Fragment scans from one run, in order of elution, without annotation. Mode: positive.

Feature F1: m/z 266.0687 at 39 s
**Abundant (33-100%)** 119.0155
**Less abundant (8-33%)** 84.0450 85.0295 136.0620
**Low abundance (0-8%)** 73.0283 77.0072 90.0439 120.0197 129.1033

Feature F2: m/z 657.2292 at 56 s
**Abundant (33-100%)** 188.0701 205.0963
**Less abundant (8-33%)** 189.0731
**Low abundance (0-8%)** 132.0801 139.0378 144.0800 146.0594 159.0912 190.0748 206.0995 291.0853

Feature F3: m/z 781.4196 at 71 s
**Abundant (33-100%)** 261.1437
**Less abundant (8-33%)** 132.1013 262.1466
**Low abundance (0-8%)** 198.1128 244.1179 263.1489

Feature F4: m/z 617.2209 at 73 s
**Abundant (33-100%)** 132.1020 261.1442
**Less abundant (8-33%)** 198.1120 244.1172 262.1460 477.9873 540.0056 558.0182
**Low abundance (0-8%)** 86.0977 130.0507 133.1061 393.9680 455.9843 475.9961

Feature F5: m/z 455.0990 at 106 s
**Abundant (33-100%)** 139.0384
**Less abundant (8-33%)** 140.0422 177.0529 197.0119 227.0222 245.0320 257.0333 329.0299 347.0455 365.0543
**Low abundance (0-8%)** 145.0274 209.0068 236.0302 348.0451

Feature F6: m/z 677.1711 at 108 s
**Abundant (33-100%)** 139.0390 291.0857
**Less abundant (8-33%)** 123.0435 140.0428 165.0541 177.0537 292.0896
**Low abundance (0-8%)** 147.0436 151.0393 169.0495 207.0637 249.0749 273.0751 293.0901

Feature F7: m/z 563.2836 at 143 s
**Abundant (33-100%)** 169.1335 197.1283 563.2825
**Less abundant (8-33%)** 70.0673 170.1385 186.0852 268.1643 304.1271 367.1600 382.2076 383.1895
**Low abundance (0-8%)** 198.1316 279.0976 518.2587

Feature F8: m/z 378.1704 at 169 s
**Abundant (33-100%)** 84.0457 86.0976 101.0064 130.0506 132.1017 198.1128 230.0471
**Less abundant (8-33%)** 90.0377 118.0324 142.0507 152.1081 202.0541 244.1167 261.1447

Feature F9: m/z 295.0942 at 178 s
**Abundant (33-100%)** 146.0607
**Less abundant (8-33%)** 94.0657 120.0455 147.0637 174.0538
**Low abundance (0-8%)** 86.0242 88.0401 99.0098 104.0487 132.0517 136.0780

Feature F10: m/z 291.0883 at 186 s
**Abundant (33-100%)** 123.0449 139.0398
**Less abundant (8-33%)** 147.0450 161.0607 207.0664
**Low abundance (0-8%)** 119.0497 124.0480 140.0433 143.0502 163.0390 165.0557 177.0561 179.0713 189.0557

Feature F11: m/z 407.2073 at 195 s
**Abundant (33-100%)** 405.1755
**Less abundant (8-33%)** 129.1037 133.1023
**Low abundance (0-8%)** 84.0819 110.0718 120.0809 130.0878 150.0606 193.1231 209.1155 240.1335 241.1276 273.1325 373.1865

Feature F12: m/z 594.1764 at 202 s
**Abundant (33-100%)** 193.0641 322.1067
**Less abundant (8-33%)** 123.0438 158.0271 175.0539 176.0369 233.0593
**Low abundance (0-8%)** 119.0495 147.0444 151.0386 194.0669 245.0809 273.0757 323.1105

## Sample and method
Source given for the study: food metagenome
Mass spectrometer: maXis
Preparation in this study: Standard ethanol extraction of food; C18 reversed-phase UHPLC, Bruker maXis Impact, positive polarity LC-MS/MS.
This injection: extract: ethanol; method: C18 RP-UHPLC, maXis Impact, positive LC-MS/MS
Dataset: GFOP - Food - Plate13 complex
